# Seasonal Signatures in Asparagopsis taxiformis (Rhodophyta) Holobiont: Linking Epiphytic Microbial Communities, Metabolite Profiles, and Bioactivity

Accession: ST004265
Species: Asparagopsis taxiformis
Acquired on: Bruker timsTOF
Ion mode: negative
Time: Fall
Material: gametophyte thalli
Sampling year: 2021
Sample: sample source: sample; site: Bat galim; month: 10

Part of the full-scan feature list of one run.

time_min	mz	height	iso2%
2.26	217.0031	2.4e3	-
2.27	318.8770	1.2e3	-
2.31	122.9676	1.4e3	-
2.58	354.8281	1.2e3	-
2.60	141.0170	1.9e3	-
2.67	228.9320	1.6e3	-
2.69	310.8386	2.4e3	-
2.69	308.8410	1.4e3	-
2.69	194.9061	1.3e3	-
2.72	118.9117	1.4e3	-
2.72	312.8366	1.3e3	-
2.74	344.7808	1.5e3	-
2.82	346.7789	1.5e3	-
2.87	158.9254	1.9e3	-
3.13	278.8844	1.8e3	-
3.27	220.8294	2.0e3	-
3.30	228.8732	1.9e3	-
3.39	230.8709	2.3e3	-
3.62	250.8123	1.5e3	-
3.69	248.8144	2.3e3	-
3.80	294.9039	1.6e3	-
3.84	277.8214	2.4e3	-
3.91	217.0031	1.3e3	-
3.91	284.7401	1.3e3	-
3.95	278.8148	2.5e3	-
3.95	141.0168	2.0e3	-
3.97	336.8354	1.4e3	-
3.99	296.8416	2.3e3	-
3.99	340.8310	1.4e3	-
4.02	338.8331	3.1e3	-
4.14	228.9320	2.8e3	-
4.19	290.8474	1.2e3	-
4.23	138.0197	2.3e3	-
4.23	206.9500	2.0e3	-
4.29	420.1870	2.9e3	-
4.33	532.5885	1.7e3	-
4.36	534.5862	1.8e3	-
4.36	220.8305	1.2e3	-
4.43	334.8963	1.7e3	-
4.43	348.7762	1.4e3	-
4.45	224.8757	1.6e3	-
4.47	296.7601	1.9e3	-
4.50	510.7528	1.7e3	-
4.50	290.8474	1.1e3	-
4.53	280.7776	1.5e3	-
4.55	282.7755	3.2e3	-
4.57	290.7663	1.8e3	-
4.57	350.8335	1.7e3	-
4.59	284.7731	2.7e3	-
4.65	368.8437	2.2e3	-
4.65	470.7764	1.6e3	-
4.67	452.7664	2.2e3	-
4.69	446.7717	2.4e3	-
4.73	514.7493	1.8e3	-
4.78	512.7511	3.1e3	-
4.78	464.7821	1.8e3	-
4.82	242.1762	2.9e3	-
4.87	145.0142	1.5e3	-
4.90	372.7310	1.7e3	-
4.90	249.0773	1.4e3	-
4.92	374.7289	2.0e3	-
4.95	496.6921	1.6e3	-
4.95	498.6900	1.4e3	-
4.95	118.8903	1.2e3	-
5.01	169.1232	1.8e3	-
5.01	328.7821	1.4e3	-
5.01	179.8443	1.3e3	-
5.06	181.1600	2.5e3	-
5.10	184.8832	2.1e3	-
5.10	348.7761	1.7e3	-
5.10	299.0448	1.5e3	-
5.12	388.6390	1.8e3	-
5.12	222.8176	1.5e3	-
5.15	428.6972	1.4e3	-
5.17	474.6049	3.1e3	-
5.17	608.5226	2.5e3	-
5.17	386.6413	1.3e3	-
5.19	221.1178	3.0e3	-
5.19	335.0513	2.5e3	-
5.19	342.7827	1.8e3	-
5.19	390.6371	1.5e3	-
5.19	181.8421	1.5e3	-
5.19	490.5470	1.4e3	-
5.19	596.5170	1.1e3	-
5.22	294.6897	1.8e3	-
5.22	448.7061	1.4e3	-
5.24	768.3578	2.8e3	-
5.24	317.2152	1.8e3	-
5.24	300.6831	1.7e3	-
5.24	386.6868	1.6e3	-
5.24	492.5451	1.4e3	-
5.26	624.5191	3.2e3	-
5.26	296.6882	2.8e3	-
5.26	282.7353	2.1e3	-
5.26	348.7362	1.8e3	-
5.26	346.7381	1.7e3	-
5.26	452.7026	1.6e3	-
5.28	448.6034	2.2e3	-
5.28	450.7042	2.0e3	-
5.28	240.7514	1.8e3	-
5.28	264.8190	1.4e3	-
5.31	394.6797	1.5e3	-
5.33	610.5205	1.7e3	-
5.33	241.0746	1.4e3	-
5.33	261.0592	1.3e3	-
5.33	603.5164	1.3e3	-
5.36	436.6884	3.1e3	-
5.36	508.5723	2.8e3	-
5.36	464.5821	2.2e3	-
5.36	238.7536	1.8e3	-
5.38	240.0788	3.0e3	-
5.38	470.6551	2.4e3	-
5.38	516.6791	2.0e3	-
5.38	292.7467	1.9e3	-
5.40	468.6563	2.1e3	-
5.40	221.0671	1.7e3	-
5.40	262.8212	1.4e3	-
5.42	354.8468	3.2e3	-
5.42	500.1233	3.1e3	-
5.42	498.1256	3.0e3	-
5.42	440.7210	2.5e3	-
5.42	440.1811	2.2e3	-
5.45	350.8511	3.1e3	-
5.47	586.5781	3.2e3	-
5.47	584.5812	3.1e3	-
5.47	438.6839	2.9e3	-
5.47	582.5846	2.2e3	-
5.49	397.0817	2.8e3	-
5.49	395.0834	2.6e3	-
5.54	309.1703	2.8e3	-
5.56	544.6750	2.3e3	-
5.56	288.7893	1.6e3	-
5.56	542.6939	1.5e3	-
5.56	222.8175	1.4e3	-
5.61	144.9646	1.8e3	-
5.61	398.7102	1.8e3	-
5.61	328.7817	1.3e3	-
5.63	244.8279	1.6e3	-
5.63	502.9380	1.6e3	-
5.68	438.6646	1.6e3	-
5.68	456.6758	1.6e3	-
5.68	446.6561	1.4e3	-
5.70	164.8993	1.3e3	-
5.72	327.2000	1.5e3	-
5.73	420.7707	3.1e3	-
5.73	422.7680	2.9e3	-
5.73	378.7778	2.8e3	-
5.75	384.7939	3.0e3	-
5.77	464.7206	3.1e3	-
5.77	594.6308	2.5e3	-
5.77	592.6319	2.2e3	-
5.77	420.7303	2.2e3	-
5.77	468.7161	2.0e3	-
5.77	468.6750	1.8e3	-
5.77	432.7417	1.8e3	-
5.77	426.7458	1.6e3	-
5.79	638.5799	2.9e3	-
5.79	464.6796	2.0e3	-
5.79	514.6647	1.9e3	-
5.79	388.7493	1.6e3	-
5.82	290.8476	2.0e3	-
5.84	410.7373	2.0e3	-
5.86	468.6586	1.6e3	-
5.87	408.7399	2.0e3	-
5.89	573.0003	1.7e3	-
5.91	539.0473	2.5e3	-
5.91	571.0021	1.6e3	-
5.93	210.8874	1.5e3	-
5.93	310.8775	1.2e3	-
6.00	496.1098	2.2e3	-
6.00	498.1086	2.0e3	-
6.04	345.2467	2.5e3	-
6.06	350.8704	1.3e3	-
6.10	400.9787	2.0e3	-
6.15	334.7249	1.2e3	-
6.17	282.9562	1.9e3	-
6.19	277.1808	3.1e3	-
6.19	650.5093	1.7e3	-
6.19	138.8752	1.3e3	-
6.20	450.6831	3.1e3	-
6.20	448.6844	2.0e3	-
6.20	480.9134	1.6e3	-
6.20	269.2121	1.5e3	-
6.20	462.6677	1.5e3	-
6.20	639.0134	1.5e3	-
6.20	504.7101	1.3e3	-
6.22	460.6707	2.4e3	-
6.28	592.5952	2.8e3	-
6.28	590.5960	2.8e3	-
6.30	524.7490	2.0e3	-
6.30	526.7470	1.9e3	-
6.30	396.8115	1.7e3	-
6.32	776.9100	1.5e3	-
6.32	164.8990	1.5e3	-
6.32	332.7270	1.2e3	-
6.34	239.0598	2.7e3	-
6.35	398.8098	1.7e3	-
6.37	594.6064	2.5e3	-
6.37	604.5277	2.0e3	-
6.37	606.5263	2.0e3	-
6.39	602.5309	1.7e3	-
6.41	592.6070	1.9e3	-
6.42	416.8420	1.3e3	-
6.46	188.9053	2.2e3	-
6.46	138.8752	1.3e3	-
6.47	205.1232	1.8e3	-
6.47	162.9012	1.4e3	-
6.49	342.7384	2.2e3	-
6.49	223.1338	1.9e3	-
6.51	402.7597	2.6e3	-
6.51	388.7434	2.2e3	-
6.51	400.7611	2.0e3	-
6.53	652.6305	1.7e3	-
6.53	654.6281	1.7e3	-
6.58	271.2280	2.7e3	-
6.67	297.1534	2.8e3	-
6.69	440.6804	2.3e3	-
6.69	444.6762	2.2e3	-
6.69	342.7614	2.1e3	-
6.69	498.7043	1.8e3	-
6.69	504.5932	1.7e3	-
6.73	410.8276	3.0e3	-
6.73	858.8363	1.8e3	-
6.75	396.8115	1.7e3	-
6.75	632.5056	1.5e3	-
6.77	166.8975	1.7e3	-
6.79	296.7600	3.2e3	-
6.81	440.8604	2.6e3	-
6.83	269.2125	2.1e3	-
6.83	256.8454	1.8e3	-
6.83	172.9105	1.5e3	-
6.87	244.8279	1.6e3	-
6.91	166.9574	1.8e3	-
6.91	340.7500	1.7e3	-
6.94	304.8314	3.1e3	-
6.96	306.8287	2.8e3	-
6.96	310.8776	1.9e3	-
6.96	210.8402	1.8e3	-
6.97	500.5803	2.7e3	-
6.97	140.9782	2.6e3	-
6.97	309.1742	2.5e3	-
6.97	465.1010	1.9e3	-
6.97	546.8246	1.2e3	-
6.99	204.9132	2.7e3	-
6.99	506.5749	2.4e3	-
6.99	117.9286	2.1e3	-
6.99	350.8701	2.0e3	-
6.99	416.8417	1.6e3	-
7.01	274.1817	2.3e3	-
7.01	244.9059	2.0e3	-
7.01	506.8320	1.9e3	-
7.01	246.8984	1.3e3	-
7.03	514.6333	2.9e3	-
7.03	162.9600	2.8e3	-
7.03	512.6355	2.7e3	-
7.03	342.9369	1.4e3	-
7.05	210.8873	2.2e3	-
7.09	658.7657	2.8e3	-
7.09	660.7639	2.3e3	-
7.09	162.9012	1.4e3	-
7.11	421.6616	2.9e3	-
7.11	358.7385	2.1e3	-
7.11	360.7365	1.7e3	-
7.11	328.7819	1.5e3	-
7.11	706.5741	1.5e3	-
7.11	250.7534	1.3e3	-
7.13	489.1904	1.7e3	-
7.13	288.7892	1.5e3	-
7.15	708.5711	1.9e3	-
7.15	136.8774	1.8e3	-
7.15	710.5698	1.3e3	-
7.17	224.8758	2.0e3	-
7.17	163.8964	1.3e3	-
7.19	226.8736	2.2e3	-
7.19	330.8401	2.1e3	-
7.20	332.8380	2.0e3	-
7.20	396.8117	1.3e3	-
7.22	348.7530	2.1e3	-
7.22	176.9008	2.1e3	-
7.22	235.1338	1.8e3	-
7.22	626.7694	1.6e3	-
7.22	398.8100	1.5e3	-
7.24	628.7678	2.7e3	-
7.24	319.2306	2.1e3	-
7.24	738.4650	1.7e3	-
7.24	164.8991	1.5e3	-
7.26	460.9789	2.3e3	-
7.26	188.9054	1.4e3	-
7.26	416.8419	1.3e3	-
7.29	141.0169	2.4e3	-
7.31	204.9132	2.6e3	-
7.31	440.8602	2.2e3	-
7.38	506.8320	1.7e3	-
7.38	380.7142	1.2e3	-
7.40	238.7538	1.7e3	-
7.42	244.9059	1.9e3	-
7.42	244.8282	1.6e3	-
7.42	485.1552	1.5e3	-
7.45	524.6837	1.8e3	-
7.45	144.9647	1.6e3	-
7.47	350.8704	1.9e3	-
7.47	428.7435	1.5e3	-
7.50	286.8906	1.6e3	-
7.52	313.2387	2.6e3	-
7.54	140.9782	2.5e3	-
7.54	738.9270	1.5e3	-
7.54	432.6939	1.1e3	-
7.55	796.8697	2.4e3	-
7.55	280.8283	2.3e3	-
7.55	798.8676	2.1e3	-
7.57	100.9861	2.4e3	-
7.61	162.9602	2.7e3	-
7.61	166.9574	1.6e3	-
7.63	656.5242	2.5e3	-
7.63	136.8773	1.5e3	-
7.63	720.4365	1.5e3	-
7.63	244.8279	1.4e3	-
7.65	399.1517	2.5e3	-
7.67	367.2285	1.7e3	-
7.71	144.9755	1.2e3	-
7.74	321.2109	2.1e3	-
7.76	310.8778	2.0e3	-
7.77	352.8628	1.8e3	-
7.81	246.8983	2.0e3	-
7.83	263.1651	2.7e3	-
7.83	118.9113	1.2e3	-
7.84	138.8752	2.1e3	-
7.84	136.8775	1.6e3	-
7.84	299.2590	1.6e3	-
7.84	487.1918	1.5e3	-
7.88	447.1374	2.0e3	-
7.90	792.8388	2.3e3	-
7.90	794.8357	2.1e3	-
7.95	548.6154	2.1e3	-
7.97	550.6138	1.9e3	-
7.97	166.9573	1.5e3	-
7.97	301.2179	1.3e3	-
7.99	590.5676	2.9e3	-
7.99	230.8307	1.1e3	-
8.01	574.5995	2.8e3	-
8.01	576.5975	2.8e3	-
8.01	720.4379	2.5e3	-
8.01	487.1922	1.9e3	-
8.03	162.8412	2.5e3	-
8.03	180.9264	1.3e3	-
8.05	535.2115	1.4e3	-
8.05	367.1634	1.3e3	-
8.09	520.3934	1.5e3	-
8.21	341.2695	2.9e3	-
8.21	620.4995	1.7e3	-
8.21	327.2904	1.5e3	-
8.31	235.1341	3.1e3	-
8.33	443.1412	2.2e3	-
8.33	210.8874	2.0e3	-
8.37	320.8946	2.0e3	-
8.39	535.2103	1.5e3	-
8.41	730.9584	1.7e3	-
8.41	345.2838	1.2e3	-
8.45	327.1794	1.8e3	-
8.47	435.6846	2.5e3	-
8.49	252.7514	1.8e3	-
8.49	286.7398	1.5e3	-
8.53	535.2126	1.2e3	-
8.57	343.2674	2.4e3	-
8.57	134.9732	2.3e3	-
8.57	184.8635	1.8e3	-
8.61	433.3319	2.2e3	-
8.61	160.8428	1.5e3	-
8.62	469.2380	2.8e3	-
8.62	118.9265	1.5e3	-
8.64	878.8171	2.6e3	-
8.64	521.1398	2.4e3	-
8.66	301.2172	2.3e3	-
8.72	359.2622	2.4e3	-
8.72	367.1639	1.3e3	-
8.74	252.7518	1.4e3	-
8.79	489.2677	2.4e3	-
8.79	244.8278	1.6e3	-
8.81	468.2334	2.1e3	-
8.84	341.2696	2.8e3	-
8.84	414.3218	2.0e3	-
8.86	368.3166	2.1e3	-
8.86	430.2489	1.7e3	-
8.86	347.2228	1.4e3	-
8.88	465.2238	2.7e3	-
8.94	369.2803	1.7e3	-
8.94	116.9723	1.6e3	-
8.96	345.0714	2.0e3	-
8.96	521.2187	1.2e3	-
8.98	561.4369	3.0e3	-
8.98	663.5031	2.6e3	-
8.98	367.1619	1.3e3	-
9.01	313.1916	3.0e3	-
9.01	254.2492	2.6e3	-
9.01	729.6242	2.5e3	-
9.01	411.2589	1.6e3	-
9.03	355.3218	2.6e3	-
9.03	677.2750	2.3e3	-
9.06	465.3364	1.2e3	-
9.09	648.2474	1.7e3	-
